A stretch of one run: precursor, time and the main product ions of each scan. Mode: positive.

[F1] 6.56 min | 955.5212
Major [>30%]: 955.5208 / 927.5220 / 911.5446 / 489.2550 / 483.2401 / 399.2860. Moderate [10-30%]: 949.5050 / 933.5375 / 445.2903 / 214.1444. Minor [<10%]: 950.5076 / 945.4956 / 943.4923 / 942.4872 / 798.4584 / 727.3402 / 516.2134 / 505.2269 / 487.2644 / 467.1627 / 446.2965 / 427.2817 / 232.1549.

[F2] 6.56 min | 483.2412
Major [>30%]: 483.2401 / 270.1024 / 252.0919 / 242.1071 / 186.1496 / 156.0341. Moderate [10-30%]: 467.2734 / 354.1894 / 353.2030 / 309.2042 / 208.1014 / 206.0872. Minor [<10%]: 455.2385 / 402.1826 / 401.1983 / 385.2219 / 355.1922 / 339.2137 / 339.1374 / 325.1971 / 324.2042 / 322.1918 / 311.1423 / 305.2101 / 291.1932 / 274.0977 / 271.1515 / 255.1403 / 253.1392 / 252.1643 / 239.0864 / 226.1100 / 225.1456 / 170.0505 / 138.0242 / 110.0275.

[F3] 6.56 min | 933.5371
Major [>30%]: 927.5220 / 911.5446 / 489.2550 / 483.2401 / 399.2860. Moderate [10-30%]: 933.5375 / 445.2903 / 214.1444. Minor [<10%]: 798.4584 / 727.3402 / 698.4061 / 516.2134 / 505.2269 / 498.2012 / 487.2644 / 467.1627 / 446.2965 / 427.2817 / 232.1549.

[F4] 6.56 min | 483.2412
Major [>30%]: 354.1894. Moderate [10-30%]: 467.2734 / 254.1368. Minor [<10%]: 354.3621 / 353.2037 / 276.1185 / 270.1024 / 186.1496 / 72.0806.

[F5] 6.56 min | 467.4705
Major [>30%]: 354.1894. Moderate [10-30%]: 254.1368. Minor [<10%]: 354.3621 / 353.2037 / 276.1185 / 270.1024 / 186.1496 / 72.0806.

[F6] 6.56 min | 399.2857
Major [>30%]: 354.1894. Moderate [10-30%]: 254.1368. Minor [<10%]: 354.3621 / 353.2037 / 276.1185 / 186.1496 / 72.0806.

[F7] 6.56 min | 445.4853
Major [>30%]: 354.1894. Moderate [10-30%]: 254.1368. Minor [<10%]: 354.3621 / 353.2037 / 276.1185 / 186.1496 / 72.0806.

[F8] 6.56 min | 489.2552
Major [>30%]: 354.1894. Moderate [10-30%]: 467.2734 / 254.1368. Minor [<10%]: 489.2550 / 354.3621 / 353.2037 / 276.1185 / 270.1024 / 186.1496 / 72.0806.

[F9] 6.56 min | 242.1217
Major [>30%]: 151.0682 / 138.0242 / 136.0614 / 108.0121.

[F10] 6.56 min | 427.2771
Major [>30%]: 354.1894. Moderate [10-30%]: 254.1368. Minor [<10%]: 354.3621 / 353.2037 / 276.1185 / 186.1496 / 72.0806.

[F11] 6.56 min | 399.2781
Major [>30%]: 354.1894. Moderate [10-30%]: 254.1368. Minor [<10%]: 354.3621 / 353.2037 / 276.1185 / 186.1496 / 72.0806.

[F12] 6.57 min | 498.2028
Major [>30%]: 354.1894. Moderate [10-30%]: 467.2734 / 254.1368. Minor [<10%]: 489.2550 / 354.3621 / 353.2037 / 276.1185 / 270.1024 / 186.1496 / 72.0806.

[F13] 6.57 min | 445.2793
Major [>30%]: 354.1894. Moderate [10-30%]: 254.1368. Minor [<10%]: 354.3621 / 353.2037 / 276.1185 / 186.1496 / 72.0806.

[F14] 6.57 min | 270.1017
Major [>30%]: 151.0682 / 138.0242 / 136.0614 / 108.0121.

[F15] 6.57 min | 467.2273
Major [>30%]: 354.1894. Moderate [10-30%]: 254.1368. Minor [<10%]: 354.3621 / 353.2037 / 276.1185 / 270.1024 / 186.1496 / 72.0806.

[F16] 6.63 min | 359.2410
Major [>30%]: 359.2411.

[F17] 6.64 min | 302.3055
Major [>30%]: 268.2640. Minor [<10%]: 302.3062.

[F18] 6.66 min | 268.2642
Major [>30%]: 268.2640.

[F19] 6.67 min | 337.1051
Major [>30%]: 277.2529.

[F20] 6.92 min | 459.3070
Major [>30%]: 368.2049. Moderate [10-30%]: 254.1368. Minor [<10%]: 315.1269 / 276.1192 / 186.1500.

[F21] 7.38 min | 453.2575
Major [>30%]: 151.0328.

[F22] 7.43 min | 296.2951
Major [>30%]: 281.2963.

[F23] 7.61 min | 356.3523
Major [>30%]: 356.3537 / 338.3428.

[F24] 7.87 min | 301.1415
Major [>30%]: 301.1413.

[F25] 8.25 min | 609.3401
Major [>30%]: 609.3401. Minor [<10%]: 177.1278.

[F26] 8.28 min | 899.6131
Major [>30%]: 878.5444 / 875.5290. Moderate [10-30%]: 876.3731 / 825.5570 / 754.4848 / 742.4756. Minor [<10%]: 875.2641 / 835.5447 / 828.5703 / 810.5632 / 804.4830 / 789.5369 / 789.4611 / 703.3946 / 697.3805 / 642.4158 / 628.3856 / 599.3930 / 489.2557 / 215.1474.

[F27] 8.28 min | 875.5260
Major [>30%]: 875.5290 / 754.4848. Moderate [10-30%]: 825.5570 / 742.4756 / 726.4941. Minor [<10%]: 848.5512 / 835.5447 / 828.5703 / 810.5632 / 804.4830 / 789.5369 / 789.4611 / 771.5153 / 740.4655 / 736.4791 / 725.5073 / 714.4797 / 697.3805 / 695.4664 / 680.3962 / 658.4262 / 642.4158 / 628.3856 / 623.4112 / 599.3930 / 489.2557 / 467.3471 / 215.1474.

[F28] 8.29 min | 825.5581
Major [>30%]: 541.3484 / 427.2805. Moderate [10-30%]: 825.5570 / 754.4848 / 742.4756 / 595.4129 / 499.3392 / 400.2889 / 381.2749 / 328.2129 / 214.1448. Minor [<10%]: 811.5439 / 804.4830 / 789.5369 / 789.4611 / 740.4655 / 736.4791 / 726.4941 / 725.5073 / 714.4797 / 643.4148 / 642.4158 / 627.3837 / 599.3930 / 514.3598 / 510.3259 / 498.3567 / 489.2557 / 467.3471 / 409.2709 / 315.1998 / 314.1930 / 215.1474 / 196.1338 / 187.1529 / 168.1386.

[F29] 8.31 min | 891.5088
Major [>30%]: 891.5088 / 878.5444 / 875.5290 / 541.3484 / 427.2805. Moderate [10-30%]: 876.3731 / 825.5570 / 754.4848 / 742.4756 / 595.4129 / 594.4109 / 499.3392 / 381.2749 / 214.1448. Minor [<10%]: 835.5435 / 828.5703 / 804.4830 / 790.5408 / 789.5369 / 789.4611 / 726.4941 / 725.5073 / 722.4619 / 713.4776 / 628.3862 / 627.3837 / 513.3533 / 510.3259 / 500.3459 / 498.3567 / 329.2164 / 315.1998 / 296.1857 / 196.1338 / 187.1529 / 168.1386.

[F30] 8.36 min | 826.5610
Major [>30%]: 789.4637 / 740.4647 / 736.4751 / 711.4934 / 703.3955 / 642.4184 / 599.3929 / 523.3375 / 409.2694 / 401.2913 / 187.1539. Moderate [10-30%]: 819.4588 / 680.4024 / 662.3981 / 623.4113 / 615.4329 / 600.3983 / 429.2880 / 414.2500 / 410.2719 / 383.2818 / 299.2318. Minor [<10%]: 811.5475 / 712.4315 / 544.3529 / 489.2566.

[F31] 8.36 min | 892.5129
Major [>30%]: 789.4637 / 528.3363 / 499.3376 / 409.2694. Moderate [10-30%]: 875.2317 / 859.5601 / 855.5586 / 740.4647 / 736.4751 / 725.5059 / 711.4934 / 703.3955 / 642.4184 / 599.3929 / 523.3375 / 429.2880 / 401.2913 / 187.1539. Minor [<10%]: 878.2069 / 875.1465 / 847.5015 / 819.4588 / 811.5475 / 811.4504 / 712.4315 / 697.3784 / 662.3981 / 623.4113 / 615.4329 / 600.3983 / 598.4081 / 544.3529 / 489.2566 / 414.2500 / 383.2818 / 299.2318.

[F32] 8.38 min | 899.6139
Major [>30%]: 876.3758 / 875.5291 / 740.4689. Minor [<10%]: 897.5195 / 878.2069 / 877.9959 / 875.2985 / 875.2317 / 859.5601 / 789.4637 / 755.4890 / 739.4867 / 703.3955 / 681.4063.

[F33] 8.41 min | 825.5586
Major [>30%]: 740.4689 / 399.2856 / 314.1965 / 214.1447. Moderate [10-30%]: 803.4787 / 742.4759 / 712.4750 / 641.4160 / 542.3523 / 528.3363 / 499.3376. Minor [<10%]: 808.5527 / 755.4890 / 726.4958 / 725.5059 / 723.4613 / 722.4590 / 702.3911 / 695.4681 / 623.4114 / 612.3628 / 596.4178 / 527.3213 / 514.3545 / 513.3561 / 512.3695 / 495.3453 / 445.2906 / 427.2762 / 410.2745 / 310.2028 / 196.1335.

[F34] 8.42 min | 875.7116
Major [>30%]: 875.7114 / 853.5545 / 826.5619 / 741.4725 / 740.4689. Moderate [10-30%]: 854.5562 / 825.5568 / 803.4787 / 641.4160. Minor [<10%]: 862.5217 / 722.4590 / 708.4788 / 704.4015 / 702.3911 / 680.3999 / 623.4114.

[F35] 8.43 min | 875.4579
Major [>30%]: 853.5545 / 826.5619 / 754.4865 / 741.4725. Moderate [10-30%]: 854.5562 / 835.5455 / 825.5568 / 803.4787. Minor [<10%]: 862.5217 / 790.4670 / 740.4643 / 722.4590 / 708.4788 / 704.4015 / 680.3999 / 658.4245 / 498.3579 / 489.2562.

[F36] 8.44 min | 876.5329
Major [>30%]: 876.5327 / 853.5545 / 826.5619 / 754.4865 / 741.4725. Moderate [10-30%]: 854.5562 / 835.5455 / 825.5568 / 803.4787. Minor [<10%]: 862.5217 / 861.5196 / 790.4670 / 740.4643 / 722.4590 / 708.4788 / 680.3999 / 498.3579 / 489.2562.

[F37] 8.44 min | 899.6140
Major [>30%]: 876.5327 / 826.5619 / 807.5481 / 754.4865 / 741.4725. Moderate [10-30%]: 877.3701 / 875.4105 / 854.5562 / 835.5455 / 825.5568 / 803.4787 / 696.3742. Minor [<10%]: 880.5506 / 878.5436 / 877.8868 / 875.1709 / 875.0326 / 874.9717 / 862.5217 / 861.5196 / 790.4670 / 740.4643 / 737.4706 / 722.4590 / 708.4788 / 704.4015 / 704.3958 / 680.3999 / 658.4245 / 509.3211 / 498.3579 / 489.2562.

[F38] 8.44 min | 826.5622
Major [>30%]: 826.5619 / 807.5481 / 754.4865 / 741.4725 / 399.2856 / 214.1447 / 186.1496. Moderate [10-30%]: 803.4787 / 542.3523 / 428.2827 / 381.2752 / 328.2121. Minor [<10%]: 790.4670 / 789.5421 / 740.4643 / 737.4706 / 722.4590 / 711.4905 / 704.4015 / 680.3999 / 627.3842 / 623.4106 / 612.3628 / 596.4178 / 513.3533 / 509.3211 / 498.3579 / 495.3453 / 489.2562 / 409.2699 / 297.1897 / 168.1391.

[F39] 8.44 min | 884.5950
Major [>30%]: 877.5418. Minor [<10%]: 877.3701 / 876.8131 / 876.5327 / 875.4105 / 854.5562 / 826.5619 / 825.5568 / 807.5481 / 754.4865 / 741.4725 / 542.3523 / 428.2827 / 399.2856 / 381.2752.

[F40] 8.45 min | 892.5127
Major [>30%]: 877.5418. Minor [<10%]: 892.5130 / 877.3701 / 876.8131 / 876.5327 / 875.4105 / 854.5562 / 826.5619 / 825.5568 / 807.5481 / 754.4865 / 741.4725 / 542.3523 / 428.2827 / 399.2856 / 381.2752 / 328.2121 / 214.1447 / 186.1496.

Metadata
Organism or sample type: Bacillus
Mass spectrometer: Waters Vion IMS QTof
Preparation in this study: Broth supernatant extracted with ethyl acetate, dried, resuspended in 1:1 acetonitrile:water with 1% formic acid, diluted in methanol, filtered. UPLC BEH C18 reversed phase, low pH, Vion IMS QTof.
This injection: extract: ethyl acetate; strain: Bacillus phylogenetic group B2; material: fermentation broth supernatant; chromatography: Reversed phase; ACQUITY UPLC BEH C18 (50 x 2.1mm,1.7um)
Project: Metabolomics and Molecular Networking-Guided Screening of Bacillus-Derived Bioactive Compounds Against a Highly Lethal Vibrio Species
